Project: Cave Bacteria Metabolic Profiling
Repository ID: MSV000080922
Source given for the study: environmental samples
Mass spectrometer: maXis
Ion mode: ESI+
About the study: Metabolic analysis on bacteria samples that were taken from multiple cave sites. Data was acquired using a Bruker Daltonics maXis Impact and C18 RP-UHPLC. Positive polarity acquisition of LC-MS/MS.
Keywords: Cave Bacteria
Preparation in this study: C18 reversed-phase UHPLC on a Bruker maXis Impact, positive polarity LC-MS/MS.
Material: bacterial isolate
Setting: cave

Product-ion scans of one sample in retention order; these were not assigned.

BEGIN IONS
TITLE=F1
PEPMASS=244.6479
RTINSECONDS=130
84.0817 25
98.0595 3
103.0540 17
110.0726 4
115.0871 4
120.0811 100
121.0846 7
129.1027 13
130.0866 25
131.0901 5
147.1135 14
217.1349 7
228.0953 3
END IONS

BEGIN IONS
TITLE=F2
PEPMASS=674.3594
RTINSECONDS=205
120.0827 35
183.1524 13
197.1286 12
198.1267 16
211.1456 14
217.1360 100
226.1215 54
229.1565 12
245.1319 67
246.1351 18
313.1548 16
323.1762 17
333.1786 12
430.2363 46
470.2434 16
527.2889 98
528.2908 36
674.3579 88
END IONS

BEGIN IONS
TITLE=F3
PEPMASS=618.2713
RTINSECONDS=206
116.0731 5
120.0840 5
167.0853 18
168.0873 4
195.0801 15
217.1382 100
218.1406 15
245.1329 28
246.1371 4
259.0792 31
263.1438 8
264.1419 4
328.1391 6
356.1339 11
360.1975 12
411.2107 5
475.2094 12
503.2036 4
END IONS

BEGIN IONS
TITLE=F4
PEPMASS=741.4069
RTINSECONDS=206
155.0853 14
183.1528 15
211.1479 16
217.1369 14
230.1180 83
245.1299 12
252.1380 13
284.1305 19
326.2136 13
337.2299 32
365.2242 34
415.2284 12
484.3017 54
485.3017 13
512.2955 42
513.2986 15
594.3361 12
741.4062 100
END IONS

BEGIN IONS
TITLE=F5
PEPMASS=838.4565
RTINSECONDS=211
155.0838 11
183.1518 12
217.1364 7
230.1167 34
245.1313 11
252.1375 14
337.2277 52
338.2305 10
365.2229 64
366.2256 13
440.2550 6
577.3047 8
581.3505 7
594.3321 100
595.3338 28
609.3461 22
610.3482 7
838.4564 93
END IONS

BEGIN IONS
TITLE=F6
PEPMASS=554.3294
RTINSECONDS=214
126.0568 5
155.1202 3
183.1523 3
195.1159 6
200.1428 15
201.1273 8
229.1586 96
230.1613 10
263.1427 25
326.2123 100
327.2154 21
360.1962 26
END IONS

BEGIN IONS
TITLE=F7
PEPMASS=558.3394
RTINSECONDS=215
126.0577 7
171.1527 7
195.1165 7
199.1484 5
229.1591 3
263.1446 97
264.1472 15
327.2162 3
360.1992 100
361.2016 21
362.2052 5
END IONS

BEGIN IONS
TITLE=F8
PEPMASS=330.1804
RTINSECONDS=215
84.0469 11
102.0572 10
118.0885 18
120.0835 67
137.0726 9
141.1051 100
142.1080 9
151.0916 9
152.0973 20
169.1015 57
183.1160 18
199.1161 13
217.1378 52
227.1077 18
245.1333 22
246.1347 9
270.1670 28
298.1613 49
END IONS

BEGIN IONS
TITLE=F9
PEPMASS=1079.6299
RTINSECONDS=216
215.1429 11
228.1381 14
308.2011 23
409.2541 18
537.3124 13
620.3489 11
636.3823 10
638.3648 34
639.3659 11
659.3514 15
764.4421 10
765.4426 10
852.4990 100
853.5010 51
854.5024 13
865.4958 32
866.4863 26
1079.6287 76
END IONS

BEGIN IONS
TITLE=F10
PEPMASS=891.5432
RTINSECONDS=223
226.1225 10
229.1586 15
243.1123 7
326.2121 89
327.2149 12
340.1666 16
425.2569 8
436.2245 6
453.2526 54
454.2553 19
538.3422 37
539.3454 11
549.3123 8
566.3382 100
567.3398 30
568.3413 6
663.3876 7
891.5420 83
END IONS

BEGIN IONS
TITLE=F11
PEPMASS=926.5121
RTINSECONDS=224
169.1367 14
197.1317 22
245.1190 11
342.1860 8
373.1793 10
441.2556 10
455.2719 12
486.2765 9
554.3419 20
555.3407 9
583.3323 25
584.3342 9
654.4050 10
682.4012 74
683.4036 30
827.4384 17
828.4417 9
926.5091 100
END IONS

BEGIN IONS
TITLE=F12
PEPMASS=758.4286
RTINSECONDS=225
171.1174 4
199.1130 12
217.1399 23
227.1092 29
229.1233 8
229.1612 7
245.1350 14
247.1360 5
268.1722 10
344.1910 100
345.1936 18
387.2481 5
471.2360 4
491.2619 8
588.3176 26
589.3191 11
756.4156 5
758.4296 9
END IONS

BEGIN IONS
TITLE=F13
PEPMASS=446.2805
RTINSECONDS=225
86.0987 14
101.0740 17
115.0903 15
183.1537 33
198.1296 22
211.1490 27
226.1250 71
229.1611 100
230.1637 14
243.1165 22
312.1743 14
321.2009 14
323.1418 11
326.2144 42
340.1706 75
341.1732 14
408.2352 12
425.2594 25
END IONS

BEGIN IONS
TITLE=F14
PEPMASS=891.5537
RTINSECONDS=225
211.1490 7
226.1244 10
229.1614 41
326.2158 95
327.2191 19
340.1706 17
425.2597 14
453.2578 62
454.2586 12
530.3087 12
538.3483 34
539.3503 11
549.3180 9
566.3438 100
567.3455 31
568.3480 10
889.4868 8
891.5535 70
END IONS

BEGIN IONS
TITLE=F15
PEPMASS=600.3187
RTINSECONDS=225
116.0739 16
132.0848 50
164.0490 22
166.0644 19
183.1541 43
197.1327 15
201.1444 100
202.1473 15
211.1497 38
215.1454 19
229.1412 77
230.1411 16
249.1413 16
257.1349 64
277.1357 17
279.1528 27
356.1912 24
600.3137 16
END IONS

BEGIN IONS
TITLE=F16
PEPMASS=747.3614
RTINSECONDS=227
129.1061 10
130.0905 3
147.1179 15
155.0848 3
217.1389 5
226.1624 16
229.1604 6
232.0706 7
244.1735 100
245.1768 15
260.0650 5
329.1260 5
357.1223 27
358.1245 8
391.2437 3
488.3011 4
504.1921 4
747.3607 78
END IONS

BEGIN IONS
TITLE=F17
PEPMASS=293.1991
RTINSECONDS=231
110.0295 9
110.0743 9
137.0477 8
153.0606 12
157.0555 12
171.0723 14
175.0694 13
189.0805 10
193.1286 21
194.0883 37
202.1303 8
207.0936 11
212.0999 61
213.1039 17
230.1105 100
231.1175 15
248.1242 30
257.1237 9
END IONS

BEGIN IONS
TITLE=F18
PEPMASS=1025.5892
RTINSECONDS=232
199.1490 5
245.1199 8
342.1881 12
355.1681 6
373.1789 7
455.2740 12
583.3364 30
584.3371 13
653.4150 7
654.4193 5
682.4080 6
781.4778 45
782.4792 22
783.4801 6
827.4479 100
828.4504 50
829.4521 12
1025.5887 71
END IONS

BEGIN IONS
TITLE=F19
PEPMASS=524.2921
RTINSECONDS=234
86.0999 34
116.0735 31
120.0827 42
129.1057 64
136.0795 39
169.1373 71
171.1536 100
197.1329 29
199.1484 98
211.1570 32
229.1619 67
245.1320 66
376.6878 42
395.1623 35
425.2212 65
425.7193 57
426.2212 30
508.2522 74
END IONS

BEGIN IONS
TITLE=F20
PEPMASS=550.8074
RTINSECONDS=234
116.0737 8
136.0800 38
155.0858 41
183.1548 44
211.1498 14
213.0927 16
217.1400 24
230.1202 100
231.1231 15
235.1501 21
240.1773 12
245.1366 16
252.1431 18
263.1440 11
337.2323 35
365.2259 23
399.2135 9
439.3031 11
END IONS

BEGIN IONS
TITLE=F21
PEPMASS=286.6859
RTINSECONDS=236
86.1005 10
91.0581 5
98.0638 31
103.0584 18
120.0854 100
121.0878 13
126.0588 17
132.1066 7
153.1440 3
167.1236 9
169.1395 27
170.1414 4
174.1344 3
180.1079 20
195.1203 18
197.1359 23
217.1401 22
245.1350 5
END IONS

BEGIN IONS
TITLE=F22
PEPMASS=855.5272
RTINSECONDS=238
169.1398 5
197.1354 9
263.1485 20
296.2080 7
298.1871 20
299.1883 4
360.2050 100
361.2078 24
369.2620 4
395.2770 5
397.2583 32
398.2620 8
459.2763 5
468.3338 7
478.3176 5
496.3302 32
497.3322 8
855.5279 18
END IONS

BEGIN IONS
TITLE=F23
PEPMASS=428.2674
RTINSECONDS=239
110.0764 10
169.1397 55
171.1187 36
171.1545 14
197.1361 59
198.1377 12
199.1150 72
199.1502 10
209.1016 10
263.1479 49
264.1498 11
280.1764 26
296.2070 36
298.1868 100
299.1891 15
360.2047 17
369.2606 18
397.2587 54
END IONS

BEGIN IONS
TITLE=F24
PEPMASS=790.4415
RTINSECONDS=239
120.0856 17
136.0785 14
155.0872 13
217.1416 10
229.1630 69
233.1361 18
244.1408 8
245.1381 9
261.1326 25
262.1347 7
286.1856 30
383.2430 100
384.2450 20
408.2075 14
530.3162 16
531.3180 8
627.3748 7
790.4406 78
END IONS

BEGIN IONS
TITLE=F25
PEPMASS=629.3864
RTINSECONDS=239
116.0760 22
120.0840 31
127.0929 27
155.0880 59
183.1551 100
211.1528 61
217.1414 43
229.1642 67
230.1641 25
244.1355 24
245.1357 57
254.1035 23
302.1615 27
328.2323 55
376.2363 24
473.2839 24
627.3297 23
629.3853 41
END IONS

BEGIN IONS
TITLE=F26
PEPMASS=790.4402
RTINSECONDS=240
120.0844 14
136.0800 6
155.0872 9
217.1401 9
229.1627 64
230.1663 12
233.1378 17
245.1360 13
261.1332 18
286.1868 29
383.2422 100
384.2443 22
390.1933 6
408.2050 8
530.3159 12
531.3220 6
562.2852 6
790.4376 71
END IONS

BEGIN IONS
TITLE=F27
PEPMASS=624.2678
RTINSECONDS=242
183.1563 4
213.0945 3
217.0897 3
217.1390 5
229.1620 3
244.1398 3
250.1424 3
285.1300 5
380.1379 7
382.1862 8
383.1869 3
481.2046 9
527.2118 25
528.2136 6
540.0218 5
580.2671 3
622.0510 23
624.2671 100
END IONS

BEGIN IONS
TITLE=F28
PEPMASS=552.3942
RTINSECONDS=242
86.0998 7
98.0632 4
126.0594 4
183.1564 48
184.1590 7
211.1514 55
212.1548 9
217.1397 4
229.1632 100
230.1649 14
231.1075 7
244.1366 4
306.2294 4
324.2379 12
342.2501 7
439.3054 4
440.3057 4
552.3925 16
END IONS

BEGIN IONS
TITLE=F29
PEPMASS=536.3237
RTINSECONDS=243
183.1190 8
195.1193 6
229.1622 100
230.1651 11
326.2168 78
327.2204 13
END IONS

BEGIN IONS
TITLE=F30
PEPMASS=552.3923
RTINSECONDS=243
86.0997 6
116.0743 5
155.1614 5
183.1549 53
184.1590 6
197.1316 4
211.1506 63
212.1545 8
229.1617 100
230.1660 17
244.1351 9
244.1749 4
306.2242 5
322.1869 5
324.2375 16
326.2187 7
342.2478 18
552.3887 17
END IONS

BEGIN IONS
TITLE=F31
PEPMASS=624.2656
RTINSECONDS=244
110.0746 8
116.0753 6
183.1580 4
197.1348 4
211.1494 7
217.0855 4
217.1382 7
229.1621 8
244.1405 4
326.2178 4
380.1387 13
382.1821 5
481.2025 14
527.2075 22
528.2150 10
540.0243 5
622.0475 48
624.2645 100
END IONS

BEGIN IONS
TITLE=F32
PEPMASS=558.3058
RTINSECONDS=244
110.0749 9
116.0742 12
120.0817 6
138.0571 9
183.1552 8
229.1614 11
230.1229 8
235.1141 12
244.1386 8
245.1332 6
263.1454 13
326.2164 8
348.1645 12
348.1968 19
360.1988 18
445.2194 77
446.2209 20
558.3066 100
END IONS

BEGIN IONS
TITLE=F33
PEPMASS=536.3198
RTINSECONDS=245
183.1169 10
183.1538 3
195.1165 9
229.1606 100
230.1626 19
308.1692 5
326.2150 70
327.2167 17
END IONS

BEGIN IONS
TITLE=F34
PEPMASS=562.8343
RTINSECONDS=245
120.0843 60
171.1528 79
199.1131 86
199.1479 31
217.1393 49
227.1079 84
229.1231 54
245.1324 91
261.1680 27
292.1733 29
342.1898 90
343.1917 27
344.1905 100
427.2789 47
455.2746 97
456.2778 26
472.3004 56
555.3398 27
END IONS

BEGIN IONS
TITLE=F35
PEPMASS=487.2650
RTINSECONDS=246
86.1000 23
116.0731 100
120.0844 38
129.1073 17
130.0685 16
183.1545 20
211.1505 16
217.1404 17
229.1596 57
231.1183 46
233.1420 14
243.1711 15
244.1335 24
245.1380 21
259.1176 13
261.1406 18
376.1877 13
471.2836 16
END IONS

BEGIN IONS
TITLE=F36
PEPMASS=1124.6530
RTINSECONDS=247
342.1866 17
344.1854 17
454.2342 7
455.2721 18
456.2748 8
472.2471 14
472.2950 6
583.3322 47
584.3353 17
653.4116 12
682.4015 6
781.4736 52
782.4754 26
783.4789 7
926.5148 100
927.5137 54
928.5201 17
1124.6515 76
END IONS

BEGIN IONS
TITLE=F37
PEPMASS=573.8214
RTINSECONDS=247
120.0830 40
126.0570 16
169.1355 47
171.1522 66
197.1322 50
199.1492 17
217.1359 56
229.1592 21
245.1322 33
279.1735 19
360.1982 18
376.2293 46
426.2242 41
426.7240 17
473.2839 100
474.2847 37
474.7524 64
475.2524 54
END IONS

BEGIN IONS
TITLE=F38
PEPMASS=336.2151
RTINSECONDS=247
86.0985 12
98.0620 10
103.0570 11
120.0831 100
121.0857 18
126.0563 19
167.1195 10
169.1399 9
171.1517 34
180.1057 9
182.1225 14
195.1172 22
197.1298 9
199.1461 20
217.1368 33
218.1428 8
245.1337 9
279.1710 20
END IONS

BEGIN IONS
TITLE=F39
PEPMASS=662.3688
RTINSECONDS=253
120.0802 27
148.0582 24
169.1321 27
197.1261 29
209.0935 28
213.0841 30
227.1013 27
229.1528 53
245.1146 100
246.1164 44
284.1262 23
296.1913 33
298.1784 27
342.1801 41
397.2402 26
455.2690 27
496.3131 26
583.3207 35
END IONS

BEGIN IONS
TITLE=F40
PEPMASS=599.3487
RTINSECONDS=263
120.0804 20
169.1334 47
183.1500 27
197.1276 46
211.1463 33
212.1035 25
217.1331 32
230.1125 67
245.1274 45
247.1191 33
275.1157 21
296.1956 36
298.1757 22
326.2090 20
331.1611 32
376.2235 38
473.2758 100
474.2799 36
END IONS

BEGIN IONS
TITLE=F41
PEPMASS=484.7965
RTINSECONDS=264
120.0815 28
132.1022 16
169.1342 32
171.1133 25
197.1295 55
199.1086 52
217.1345 15
279.1708 17
280.1673 23
296.1968 42
298.1765 100
299.1797 16
369.2496 20
395.2645 17
397.2451 85
398.2490 25
468.3175 14
478.3024 13
END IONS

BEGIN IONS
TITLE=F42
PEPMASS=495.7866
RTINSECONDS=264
110.0707 23
155.0826 22
169.1341 100
171.1141 64
188.0704 22
197.1304 52
199.1078 47
217.1318 21
296.1981 30
298.1773 50
301.1540 27
328.1774 20
382.1703 58
397.2448 24
433.2405 25
446.2809 30
481.2418 22
490.2964 34
END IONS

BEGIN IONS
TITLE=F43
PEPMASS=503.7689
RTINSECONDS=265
120.0808 35
280.1491 21
294.1452 15
303.1499 26
323.1663 16
328.6785 17
342.6802 27
351.6815 76
352.1814 44
402.2144 45
402.7107 17
425.2150 100
425.7116 75
426.2138 37
481.7538 54
482.2535 34
482.7574 20
503.7673 16
END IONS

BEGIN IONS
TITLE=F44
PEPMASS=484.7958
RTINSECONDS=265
120.0814 27
132.1016 19
169.1341 31
171.1146 29
195.1133 12
197.1297 44
199.1092 49
217.1347 17
279.1677 12
280.1675 17
296.1964 37
298.1761 100
299.1796 16
369.2493 19
395.2665 16
397.2446 79
398.2468 18
478.3017 13
END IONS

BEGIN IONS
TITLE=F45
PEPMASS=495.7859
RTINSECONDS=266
110.0731 38
126.0571 38
129.1008 34
169.1364 100
171.1136 91
195.1143 42
197.1292 91
199.1064 44
200.1144 32
229.1535 33
296.1946 45
298.1760 47
351.1458 34
382.1750 49
417.2601 52
433.2416 51
445.2131 35
445.2634 44
END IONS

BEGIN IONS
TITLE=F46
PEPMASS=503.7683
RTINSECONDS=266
116.0731 20
120.0807 32
129.1036 18
134.0735 20
136.0775 19
169.1345 19
211.1211 41
229.1584 26
303.1526 22
328.6804 19
342.6693 18
351.6758 77
352.1819 56
396.7067 20
402.2088 28
425.2130 100
425.7127 25
482.2549 20
END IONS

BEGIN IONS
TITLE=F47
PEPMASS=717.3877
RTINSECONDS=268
116.0721 30
169.1349 35
184.1111 19
195.1158 21
229.1557 71
244.1287 30
245.1126 100
246.1134 26
263.1364 19
279.1775 21
292.1292 25
310.1386 23
326.2085 22
381.2110 26
409.2053 32
456.2707 23
508.2766 35
584.3181 20
END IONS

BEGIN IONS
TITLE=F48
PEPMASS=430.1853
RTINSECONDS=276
110.0754 21
120.0809 20
221.1081 23
250.1144 22
272.1323 49
301.1552 20
310.1484 50
319.1516 28
341.6551 23
345.6636 23
346.6574 25
359.6593 27
381.6838 21
382.1935 23
394.1942 100
394.6961 73
400.1652 20
430.1857 42
END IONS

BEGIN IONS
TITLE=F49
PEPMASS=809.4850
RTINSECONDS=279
98.0613 8
120.0816 11
197.1265 7
217.1336 13
244.1356 7
245.1312 9
246.1298 8
279.1667 10
342.1826 11
373.1633 7
376.2204 21
377.2254 9
473.2753 100
474.2766 43
572.3463 8
620.3283 7
638.3558 7
751.4331 14
END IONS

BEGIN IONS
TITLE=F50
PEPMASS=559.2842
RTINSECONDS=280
120.0825 33
169.1345 19
323.1719 29
396.6993 37
407.1953 35
420.2069 35
429.2064 42
429.7098 23
453.2379 19
457.7238 27
479.7330 35
480.7295 33
481.2242 21
493.7344 35
502.7406 100
503.2411 54
503.7452 28
559.2851 62
END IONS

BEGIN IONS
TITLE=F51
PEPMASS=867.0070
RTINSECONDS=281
120.0814 6
195.1122 7
200.1396 6
217.1390 7
245.1295 10
279.1706 8
342.1848 7
360.1907 5
376.2246 21
377.2280 5
409.2483 5
473.2749 100
474.2788 29
537.2980 5
636.3628 5
638.3542 10
834.4677 7
865.4689 7
END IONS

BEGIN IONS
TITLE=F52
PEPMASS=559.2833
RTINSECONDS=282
120.0801 49
217.1395 27
287.1368 25
323.1756 58
335.6669 25
360.1875 24
373.7074 44
396.7002 46
406.7022 26
407.7016 31
429.2020 44
458.2249 38
479.7423 36
480.2381 31
480.7279 55
502.7457 69
503.2399 47
559.2798 100
END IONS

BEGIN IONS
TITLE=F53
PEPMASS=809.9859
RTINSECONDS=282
120.0816 6
195.1138 6
217.1306 10
230.1077 8
244.1295 6
245.1272 11
263.1371 8
279.1812 11
308.1910 9
342.1779 13
361.1913 7
376.2241 25
409.2460 7
473.2759 100
474.2801 32
475.2832 6
572.3452 8
751.4240 10
END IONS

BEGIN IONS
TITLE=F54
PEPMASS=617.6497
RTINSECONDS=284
116.0745 33
120.0818 56
147.0741 24
155.0918 30
181.0979 24
244.1294 59
266.1223 25
278.1525 38
281.1416 25
296.1617 27
326.2122 33
340.1554 27
341.1810 100
353.9516 26
363.1771 24
419.7211 34
477.9814 28
540.0112 32
END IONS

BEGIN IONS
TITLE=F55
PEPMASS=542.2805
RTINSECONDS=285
116.0695 78
120.0841 35
136.0756 58
138.1268 40
167.0853 45
183.1477 48
187.1083 51
213.0875 67
217.1308 59
229.1543 100
233.1421 44
245.1305 37
252.1347 55
266.1282 40
285.1917 47
337.2243 48
447.2228 32
505.2536 33
END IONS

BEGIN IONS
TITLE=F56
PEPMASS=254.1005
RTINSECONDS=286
84.0887 5
87.0450 6
110.0681 5
122.0709 4
130.0963 5
154.0662 30
155.0712 8
172.0959 12
181.0766 100
181.1026 8
182.0596 9
182.0819 18
196.1825 5
207.1392 5
209.0719 59
210.0773 9
227.0815 65
228.0856 22
END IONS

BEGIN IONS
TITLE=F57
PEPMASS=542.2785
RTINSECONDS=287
116.0714 100
136.0737 55
183.1498 27
195.1125 36
213.0878 38
215.1319 24
217.1323 33
229.1540 48
233.1354 45
246.1309 33
261.1440 43
284.1664 31
289.1389 26
337.1679 27
337.2240 42
376.2241 29
381.2234 25
473.2733 29
END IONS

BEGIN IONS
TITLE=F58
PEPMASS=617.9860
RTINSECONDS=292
120.0776 100
129.0619 43
147.0755 57
227.1017 47
244.1298 46
245.1258 41
259.1433 40
266.1652 55
267.1279 42
278.1422 46
313.1899 46
326.2078 48
346.2373 40
391.1632 41
419.7210 49
540.0110 55
558.2834 43
607.8388 49
END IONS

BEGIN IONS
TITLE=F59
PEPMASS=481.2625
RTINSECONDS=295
130.0620 8
146.0624 19
147.0655 11
161.0961 14
188.0709 47
189.0746 8
244.1706 9
246.0940 9
283.1408 8
288.1025 9
292.0921 9
306.1162 12
332.1000 13
348.1558 9
350.1630 9
361.1807 9
390.1647 12
481.2598 100
END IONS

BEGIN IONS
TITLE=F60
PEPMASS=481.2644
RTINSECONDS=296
100.0893 9
114.0904 9
120.9007 9
131.0728 9
159.0941 14
172.0981 15
188.0715 29
205.0962 10
211.1285 9
233.1835 11
279.1712 11
347.0554 9
348.1619 13
352.1100 10
396.6520 10
407.1539 9
408.1813 15
481.2626 100
END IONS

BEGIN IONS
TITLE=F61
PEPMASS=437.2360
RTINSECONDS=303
129.0983 9
158.0806 9
175.0691 9
202.1099 9
203.0743 10
211.1411 9
213.0459 9
217.0365 9
217.1360 9
223.0784 10
249.1661 10
257.0817 9
263.9734 11
270.8973 9
273.1693 9
369.6877 9
391.1568 9
437.2364 100
END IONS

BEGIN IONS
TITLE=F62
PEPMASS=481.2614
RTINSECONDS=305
110.0698 10
113.0800 11
120.0753 9
137.0195 10
150.1158 11
194.0803 11
219.0941 10
233.1927 10
235.1678 13
254.0987 16
262.1227 12
273.2119 10
304.1269 11
346.9742 10
353.7645 10
374.8075 10
419.1535 12
481.2619 100
END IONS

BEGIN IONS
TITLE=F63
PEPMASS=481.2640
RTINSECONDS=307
99.0481 7
101.0604 7
103.8935 7
126.0939 8
130.0826 11
172.0959 9
188.0713 13
240.1406 7
254.0990 14
255.1411 7
277.1784 15
303.0831 8
368.6602 7
409.1004 7
428.1535 6
451.0999 7
461.2552 7
481.2638 100
END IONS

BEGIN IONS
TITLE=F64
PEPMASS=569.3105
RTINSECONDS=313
116.0652 16
136.0788 25
141.1076 18
183.1157 18
233.1170 16
241.1241 22
244.1679 16
247.0776 17
258.0899 17
376.0633 17
378.0912 16
383.9682 17
387.0124 18
401.4931 16
461.9643 18
467.1297 16
473.2703 25
569.3140 100
END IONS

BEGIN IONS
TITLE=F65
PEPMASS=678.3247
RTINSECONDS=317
116.0708 14
183.1490 62
184.1533 6
211.1453 40
212.1483 9
229.1537 20
240.0394 13
241.0391 8
258.0504 24
258.1117 9
325.1293 100
326.1331 18
326.2076 13
327.1254 6
353.1239 60
354.1300 10
450.1743 16
563.2644 7
END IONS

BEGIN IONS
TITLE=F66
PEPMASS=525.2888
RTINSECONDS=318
101.0741 12
110.0981 11
141.0034 12
154.1611 13
177.1396 10
183.1446 11
193.0209 11
266.1248 14
278.3479 10
315.6985 11
334.1279 11
345.9969 10
347.1872 11
376.2014 10
427.2402 11
454.2203 11
474.5708 11
525.2870 100
END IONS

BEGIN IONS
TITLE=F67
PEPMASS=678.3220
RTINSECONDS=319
96.0519 6
116.0711 11
117.0724 11
183.1484 69
184.1543 8
211.1436 46
229.1540 9
240.0390 17
258.0511 28
269.0614 6
325.1287 100
326.1289 27
326.2047 30
353.1234 62
354.1305 11
358.1028 7
450.1789 13
451.1767 10
END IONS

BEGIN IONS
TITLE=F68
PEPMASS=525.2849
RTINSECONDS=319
120.0801 12
129.1016 14
172.0962 20
188.0773 12
222.2324 13
225.1698 11
253.0935 11
254.0954 14
268.7090 11
270.1500 11
280.1394 12
301.1290 11
345.1062 11
352.8596 11
372.8351 13
439.6841 12
441.2235 11
525.2850 100
END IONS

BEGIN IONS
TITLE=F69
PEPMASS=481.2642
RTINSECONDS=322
110.0713 12
130.0641 15
131.0832 10
146.0631 48
147.0657 15
161.0966 48
162.0988 13
188.0716 91
194.1945 11
203.1081 11
235.0170 11
254.1030 17
257.9837 11
318.1753 11
407.1877 10
408.1803 12
464.2326 11
481.2601 100
END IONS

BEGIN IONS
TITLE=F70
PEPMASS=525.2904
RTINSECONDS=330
84.0431 7
164.1203 7
181.1010 7
237.1616 7
241.0777 7
255.0490 8
264.1670 7
283.1945 8
294.0754 7
299.1624 14
321.6817 7
323.1630 7
385.1412 8
395.0821 7
398.0430 9
433.1157 7
509.7970 7
525.2874 100
END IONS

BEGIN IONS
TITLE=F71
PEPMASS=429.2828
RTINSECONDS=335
46.9293 6
81.0345 8
109.1013 7
133.0658 11
172.0983 8
183.1532 7
211.1467 11
212.0854 9
219.0676 8
248.1002 6
252.0862 8
264.0669 7
287.1219 6
307.1189 6
362.0505 7
393.1996 7
398.3960 9
429.2815 100
END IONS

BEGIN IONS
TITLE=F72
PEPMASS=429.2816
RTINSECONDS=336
98.9788 14
103.0603 13
105.0669 13
125.0158 13
133.0662 46
166.0511 12
172.0957 21
185.1277 16
196.9849 16
240.9727 13
257.8055 14
293.1077 15
300.0328 15
317.0635 15
329.0823 15
340.2238 14
364.1383 13
429.2851 100
END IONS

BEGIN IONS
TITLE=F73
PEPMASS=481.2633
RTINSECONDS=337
122.0619 7
129.1094 6
130.0825 7
135.0025 7
147.1134 6
155.0683 7
172.0981 14
186.1124 7
217.1066 6
222.9445 8
230.8943 6
264.0635 7
306.1234 9
333.1806 9
367.1615 6
376.9655 8
479.2290 8
481.2640 100
END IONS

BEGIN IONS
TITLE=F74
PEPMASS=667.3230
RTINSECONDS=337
158.1079 8
172.1148 8
264.1136 84
265.1200 23
266.1272 12
292.1063 100
293.1121 16
310.2748 9
317.1379 8
375.2654 9
409.0277 8
436.1367 9
471.9420 8
477.0818 8
503.1447 9
520.1376 8
531.0317 8
646.2442 8
END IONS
